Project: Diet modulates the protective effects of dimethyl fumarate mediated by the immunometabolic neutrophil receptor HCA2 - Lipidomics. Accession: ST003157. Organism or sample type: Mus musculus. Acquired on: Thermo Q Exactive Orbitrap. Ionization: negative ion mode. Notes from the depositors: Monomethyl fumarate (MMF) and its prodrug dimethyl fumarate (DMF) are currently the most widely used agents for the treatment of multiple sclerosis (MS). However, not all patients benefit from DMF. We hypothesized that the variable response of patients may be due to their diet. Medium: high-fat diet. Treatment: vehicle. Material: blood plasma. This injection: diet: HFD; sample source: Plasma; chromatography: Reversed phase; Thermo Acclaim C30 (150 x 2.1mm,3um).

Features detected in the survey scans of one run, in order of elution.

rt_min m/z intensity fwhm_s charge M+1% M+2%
21.77 684.918 6.6e4 9 - - -
21.77 630.887 6.1e4 14 - - -
21.77 716.843 6.1e4 9 - - -
21.77 1010.841 6.1e4 9 - - -
21.77 918.808 6.0e4 9 - - -
21.77 752.905 5.5e4 9 - - -
21.77 1064.812 5.5e4 9 - - -
21.77 632.925 5.2e4 9 - - -
21.77 864.837 5.0e4 11 - - -
21.77 766.862 4.7e4 11 - - -
21.77 820.893 4.6e4 17 - - -
21.77 784.830 4.3e4 9 - - -
21.77 442.894 4.3e4 11 - - -
21.77 986.795 4.3e4 11 - - -
21.77 932.825 4.1e4 11 - - -
21.77 636.830 3.9e4 9 - - -
21.87 802.561 9.9e4 12 1 48 -
21.87 826.559 5.8e4 17 1 54 -
21.87 352.854 5.8e4 12 - - -
21.87 366.869 5.4e4 12 - - -
21.87 831.597 4.3e4 12 - - -
22.05 830.595 1.4e5 11 - - -
22.05 315.042 6.6e4 63 - - -
22.10 646.859 3.1e5 165 1 11 32
22.10 578.871 3.0e5 151 1 12 32
22.10 510.883 2.1e5 147 1 10 29
22.10 592.887 1.2e5 142 - - -
22.10 537.902 1.1e5 188 - - -
22.10 565.127 9.0e4 208 1 25 -
22.10 497.140 8.6e4 168 - - -
22.10 701.103 8.1e4 220 - - -
22.10 633.115 7.8e4 216 - - -
22.10 630.888 7.6e4 117 - - -
22.10 429.152 7.1e4 48 - - -
22.10 769.091 7.0e4 220 1 37 -
22.10 700.914 7.0e4 107 - - -
22.10 378.154 6.7e4 33 - - -
22.10 564.938 6.3e4 130 - - -
22.10 524.899 5.9e4 150 - - -
22.10 442.895 5.6e4 40 - - -
22.10 619.906 5.1e4 184 - - -
22.10 568.842 5.0e4 31 - - -
22.10 595.862 4.9e4 29 - - -
22.10 755.881 4.9e4 246 - - -
22.10 730.860 4.7e4 76 - - -
22.10 662.872 4.5e4 117 - - -
22.10 562.899 4.2e4 82 - - -
22.10 594.883 4.1e4 29 - - -
22.10 570.839 3.8e4 25 - - -
22.14 605.890 1.2e5 220 - - -
22.14 766.862 8.0e4 92 - - -
22.14 902.840 5.5e4 40 - - -
22.14 1013.817 4.6e4 219 1 72 -
22.14 823.870 4.4e4 211 - - -
22.14 731.836 4.1e4 29 - - -
22.20 1068.798 6.1e4 218 - - -
22.25 840.795 4.6e4 29 - - -
22.30 714.847 2.9e5 159 1 13 37
22.30 782.834 2.5e5 157 1 14 33
22.30 850.822 2.0e5 163 1 14 34
22.30 918.810 1.7e5 141 1 18 36
22.30 796.850 1.4e5 115 1 14 31
22.30 864.838 1.3e5 51 1 17 37
22.30 728.862 1.3e5 163 - - -
22.30 932.826 1.2e5 115 1 22 33
22.30 673.878 1.1e5 229 - - -
22.30 660.874 1.1e5 184 - - -
22.30 741.866 1.0e5 237 1 34 -
22.30 1000.813 9.8e4 86 - - -
22.30 698.875 9.3e4 126 - - -
22.30 877.841 6.8e4 98 - - -
22.30 636.831 6.6e4 34 - - -
22.30 861.857 6.5e4 158 - - -
22.30 772.807 6.2e4 38 - - -
22.30 905.066 6.0e4 352 1 40 -
22.30 704.819 5.9e4 34 - - -
22.30 687.894 4.8e4 163 - - -
22.30 848.867 4.8e4 68 - - -
22.30 875.873 4.7e4 68 1 38 -
22.30 690.884 4.6e4 118 - - -
22.30 904.879 4.5e4 29 1 37 -
22.30 891.859 4.4e4 32 - - -
22.30 1190.757 4.4e4 455 1 36 -
22.30 706.816 4.1e4 29 - - -
22.30 1041.042 4.0e4 52 - - -
22.30 496.951 4.0e4 121 - - -
22.30 646.942 3.8e4 142 - - -
22.35 986.797 1.4e5 143 1 19 34
22.35 1054.783 9.6e4 169 1 25 -
22.35 837.078 7.6e4 219 1 32 -
22.35 809.853 7.6e4 201 1 53 -
22.35 834.850 6.9e4 91 1 40 -
22.35 929.843 6.8e4 32 - - -
22.35 945.828 6.6e4 219 1 53 -
22.35 632.926 6.6e4 157 - - -
22.35 1122.770 6.3e4 150 - - -
22.35 916.855 6.0e4 27 - - -
22.35 970.827 5.5e4 25 1 46 -
22.35 973.055 5.3e4 204 1 44 -
22.35 997.832 5.3e4 248 - - -
22.35 850.904 5.1e4 163 - - -
22.35 908.782 5.1e4 27 - - -
22.35 768.902 4.9e4 130 1 33 -
22.35 780.879 4.8e4 56 - - -
22.35 836.890 4.7e4 49 1 31 -
22.35 782.916 4.6e4 163 - - -
22.35 663.850 4.2e4 50 - - -
22.35 840.875 4.2e4 58 - - -
22.35 1204.776 4.2e4 200 - - -
22.35 943.860 4.1e4 198 1 37 -
22.35 918.891 4.0e4 29 - - -
22.35 959.849 4.0e4 35 - - -
22.35 892.811 4.0e4 27 - - -
22.39 714.930 4.1e4 150 - - -
22.77 872.619 4.8e4 12 1 57 -
22.77 705.433 4.3e4 7 - - -
22.77 882.648 4.2e4 9 1 42 -
23.98 1136.787 5.5e4 341 - - -
23.98 1182.961 3.9e4 264 - - -
24.49 1210.994 3.8e4 205 - - -
24.72 1164.959 4.8e4 289 - - -
24.72 1249.050 4.1e4 154 - - -
24.99 694.400 6.8e4 11 - - -
24.99 696.398 5.4e4 16 - - -
24.99 679.398 5.4e4 8 - - -
24.99 1192.989 5.0e4 269 1 86 -
25.01 1136.926 4.5e4 203 - - -
25.01 1222.022 4.1e4 237 1 67 -
25.31 1081.804 4.2e4 352 - - -
25.38 1221.019 4.3e4 205 - - -
25.50 634.890 4.8e4 43 - - -
25.63 1165.957 3.9e4 87 - - -
25.65 762.491 4.8e4 22 - - -
25.73 732.460 1.2e5 363 - - -
25.96 566.901 4.2e4 149 - - -
26.09 1126.897 4.2e4 34 - - -
26.09 1154.930 3.9e4 204 - - -
26.11 1137.929 4.1e4 258 - - -
26.33 1065.813 4.3e4 145 - - -
26.66 702.877 4.2e4 19 - - -
27.08 1133.800 4.3e4 191 - - -
27.15 962.833 3.9e4 30 - - -
27.31 1056.780 4.0e4 319 - - -
27.80 666.368 8.4e4 282 - - -
27.83 677.400 1.2e5 380 - - -
27.83 788.522 6.7e4 641 - - -
27.83 734.458 5.1e4 347 - - -
27.83 638.337 5.0e4 174 1 43 -
27.98 715.460 9.3e4 667 - - -
28.45 668.366 5.3e4 257 - - -
28.74 798.551 7.5e4 645 - - -
28.90 1065.813 4.1e4 109 - - -
29.42 793.840 4.7e4 132 - - -
30.16 983.789 3.9e4 65 - - -
30.65 657.867 5.9e4 665 - - -
30.74 1065.812 5.0e4 156 - - -
30.93 700.478 8.4e4 667 - - -
30.93 997.829 4.1e4 52 - - -
31.01 844.585 4.0e4 107 - - -
31.72 514.800 6.9e4 325 - - -
31.88 799.870 4.3e4 40 - - -
32.06 575.864 5.1e4 676 - - -
32.22 997.827 4.5e4 52 - - -
32.64 643.852 8.2e4 679 - - -
32.66 826.583 5.6e4 536 - - -
32.66 638.822 5.0e4 562 - - -
32.73 743.492 7.5e4 417 - - -
32.73 728.509 5.6e4 637 - - -
32.88 706.426 8.0e4 256 - - -
32.90 672.446 5.1e4 284 1 48 -
33.17 567.856 6.1e4 132 - - -
33.27 847.814 5.8e4 680 - - -
33.44 521.892 4.1e4 556 - - -
33.51 676.397 2.9e5 602 - - -
33.51 704.429 2.1e5 537 1 53 -
33.51 648.366 2.0e5 575 - - -
33.51 658.395 1.7e5 287 1 42 -
33.51 687.429 1.2e5 545 - - -
33.51 438.099 1.1e5 649 1 27 -
33.51 760.491 1.1e5 670 - - -
33.51 678.395 9.9e4 621 - - -
33.51 650.363 7.9e4 191 1 40 -
33.51 428.070 7.8e4 220 - - -
33.51 733.463 7.0e4 175 - - -
33.51 690.449 6.4e4 155 - - -
33.51 670.731 6.4e4 71 - - -
33.51 701.481 4.8e4 85 - - -
33.51 728.473 4.6e4 247 1 59 -
33.51 488.829 4.6e4 362 - - -
33.51 672.412 4.5e4 168 - - -
33.51 756.541 4.4e4 224 1 66 -
33.76 714.458 1.8e5 671 - - -
33.78 742.489 1.4e5 645 - - -
33.78 366.869 1.0e5 458 - - -
33.78 420.841 8.8e4 544 - - -
33.78 789.526 4.0e4 84 - - -
33.95 761.494 5.1e4 549 - - -
34.04 502.845 3.9e4 142 - - -
34.06 799.554 4.2e4 569 - - -
34.49 771.523 5.8e4 297 - - -
34.69 700.442 6.5e4 537 - - -
34.75 770.520 1.1e5 602 - - -
34.78 585.866 8.0e4 105 - - -
34.78 649.369 6.4e4 56 - - -
34.78 366.906 5.4e4 72 - - -
34.78 662.418 4.0e4 125 - - -
35.02 711.840 7.2e4 689 - - -
35.22 725.852 5.6e4 181 - - -
35.27 589.880 4.8e4 463 - - -
35.29 686.426 2.6e5 672 - - -
35.29 352.854 1.4e5 458 - - -
35.29 619.773 5.7e4 166 - - -
35.29 624.804 5.6e4 377 - - -
35.29 816.554 5.4e4 607 - - -
35.29 722.431 4.7e4 43 - - -
35.29 507.876 4.5e4 548 - - -
35.29 674.725 4.2e4 28 - - -
35.55 718.480 4.1e4 40 - - -
36.17 571.850 1.3e5 76 - - -
36.17 557.834 9.7e4 64 - - -
36.17 553.840 4.9e4 12 - - -
36.17 483.797 3.8e4 36 - - -
36.19 854.614 4.3e4 12 - - -
36.19 556.816 4.0e4 19 - - -
36.33 434.857 7.0e4 390 - - -
36.69 503.882 4.6e4 26 - - -
36.71 996.823 7.7e5 8 1 15 8
36.71 738.889 6.8e5 11 1 11 5
36.71 1064.810 6.7e5 8 - - -
36.71 806.876 6.2e5 8 1 13 -
36.71 602.914 6.0e5 521 1 12 -
36.71 670.902 6.0e5 12 1 12 -
36.71 874.864 5.7e5 8 1 16 5
36.71 942.851 5.0e5 8 1 21 -
36.71 1132.798 4.8e5 8 1 18 -
36.71 1010.839 4.7e5 8 1 23 -
36.71 534.926 4.1e5 38 1 10 -
36.71 1078.826 4.0e5 8 1 22 -
36.71 1200.785 3.7e5 8 - - -
36.71 1268.771 3.0e5 8 1 35 -
36.71 1146.814 2.8e5 10 - - -
36.71 1282.787 2.6e5 8 1 21 -
36.71 1336.758 2.5e5 8 1 35 -
36.71 1214.802 2.4e5 8 - - -
36.71 1404.747 2.2e5 8 - - -
36.71 826.855 2.2e5 8 - - -
36.71 758.866 2.0e5 8 - - -
36.71 901.850 2.0e5 8 - - -
36.71 894.842 2.0e5 7 - - -
36.71 962.829 1.9e5 8 - - -
36.71 1030.818 1.9e5 8 - - -
36.71 1071.819 1.9e5 8 - - -
36.71 867.857 1.9e5 8 - - -
36.71 1350.774 1.9e5 8 - - -
36.71 799.868 1.8e5 8 - - -
36.71 1003.832 1.8e5 8 1 32 -
36.71 833.863 1.8e5 8 - - -
36.71 969.837 1.7e5 8 - - -
36.71 935.844 1.6e5 7 - - -
36.71 1105.812 1.6e5 7 - - -
36.71 765.874 1.6e5 8 - - -
36.71 1418.763 1.6e5 8 - - -
36.71 1098.804 1.6e5 7 - - -
36.71 1207.794 1.5e5 7 - - -
36.71 1241.785 1.5e5 7 - - -
36.71 1173.799 1.5e5 8 2 74 -
36.71 1234.777 1.4e5 10 - - -
36.71 690.879 1.4e5 8 - - -
36.71 1486.752 1.4e5 8 - - -
36.71 1275.779 1.4e5 10 - - -
36.71 1180.807 1.3e5 9 - - -
36.71 731.881 1.3e5 8 - - -
36.71 956.869 1.3e5 16 - - -
36.71 1112.819 1.2e5 7 - - -
36.71 1472.737 1.2e5 8 1 32 -
36.71 616.930 1.1e5 22 - - -
36.71 888.881 1.1e5 11 - - -
36.71 1044.834 1.1e5 7 - - -
36.71 1160.830 1.1e5 8 - - -
36.71 752.905 1.1e5 242 - - -
36.71 997.323 1.1e5 8 2 105 -
36.71 1248.796 1.1e5 7 - - -
36.71 1540.722 1.1e5 8 - - -
36.71 976.846 9.9e4 10 - - -
36.71 1065.311 9.4e4 8 - - -
36.71 908.859 9.4e4 8 - - -
36.71 697.888 9.2e4 11 - - -
36.71 684.918 9.1e4 889 - - -
36.71 1201.286 9.1e4 11 - - -
36.71 1106.309 8.9e4 7 2 103 -
36.71 970.337 8.8e4 8 2 82 -
36.71 1622.724 8.5e4 8 - - -
36.71 1228.817 8.3e4 12 - - -
36.71 1024.857 7.7e4 34 - - -
36.71 1554.738 7.6e4 10 - - -
36.71 936.345 7.5e4 7 - - -
36.71 840.869 7.1e4 10 - - -
36.71 1608.706 7.0e4 12 - - -
36.71 902.350 6.7e4 8 - - -
36.71 1038.326 6.6e4 11 2 68 -
36.71 1133.295 6.5e4 12 2 133 -
36.71 1092.843 6.4e4 121 - - -
36.71 551.785 4.9e4 8 - - -
36.77 452.923 4.3e5 12 1 11 -
36.77 1037.825 1.9e5 7 - - -
36.77 316.948 1.9e5 10 - - -
36.77 466.938 1.8e5 10 - - -
36.77 1139.807 1.6e5 7 - - -
36.77 384.935 1.6e5 12 - - -
36.77 1309.772 1.4e5 8 - - -
36.77 820.893 1.1e5 143 - - -
36.77 902.837 7.7e4 12 - - -
36.77 1555.722 7.5e4 10 - - -
36.77 1406.745 7.4e4 11 - - -
36.77 548.942 6.6e4 67 - - -
36.77 772.883 6.2e4 12 - - -
36.77 600.854 5.6e4 12 - - -
36.77 736.830 5.0e4 12 - - -
36.77 668.843 4.8e4 12 - - -
36.77 918.891 4.8e4 11 - - -
36.77 740.848 4.4e4 11 - - -
36.77 398.951 3.9e4 28 - - -
36.80 898.827 1.9e5 6 1 15 -
36.80 966.814 9.8e4 6 - - -
36.80 844.855 7.9e4 6 - - -
36.80 630.887 7.4e4 15 - - -
36.80 492.916 7.4e4 11 - - -
36.80 834.851 7.3e4 15 - - -
36.80 850.903 7.1e4 10 - - -
36.80 782.915 5.5e4 10 - - -
36.80 606.040 5.4e4 14 - - -
36.80 848.866 4.7e4 17 - - -
36.80 459.003 3.8e4 11 - - -
36.82 694.863 2.2e5 6 - - -
36.82 762.851 2.0e5 6 - - -
36.82 830.839 1.9e5 6 - - -
36.82 626.876 1.8e5 6 - - -
36.82 558.888 1.5e5 6 - - -
36.82 383.983 1.3e5 14 1 19 -
36.82 912.843 7.7e4 6 - - -
36.85 698.875 9.2e4 15 - - -
36.85 532.021 8.2e4 14 - - -
36.85 766.862 7.8e4 15 - - -
36.85 712.891 3.9e4 9 - - -
36.87 458.002 1.3e5 14 - - -
36.87 498.785 9.8e4 7 - - -
36.87 500.785 7.2e4 325 - - -
36.87 394.891 5.9e4 8 - - -
36.89 483.798 7.9e4 6 - - -
36.89 469.782 7.5e4 10 - - -
37.28 469.783 3.3e5 5 - - -
37.28 483.799 3.1e5 5 - - -
37.28 352.855 1.4e5 8 - - -
37.28 497.815 1.2e5 8 - - -
37.28 498.787 1.2e5 8 - - -
37.28 674.729 1.1e5 12 - - -
37.28 366.871 1.1e5 8 - - -
37.28 512.802 1.1e5 8 - - -
37.28 500.787 1.0e5 8 - - -
37.28 413.793 1.0e5 8 - - -
37.28 465.789 8.9e4 5 - - -
37.28 514.802 8.7e4 12 - - -
37.28 660.713 7.1e4 12 - - -
37.28 479.805 7.0e4 5 - - -
37.28 427.809 6.2e4 8 - - -
37.28 656.719 5.7e4 12 - - -
37.58 483.799 1.4e5 7 - - -
37.58 469.783 1.4e5 7 - - -
37.58 497.815 5.8e4 12 - - -
37.58 366.871 4.9e4 10 - - -
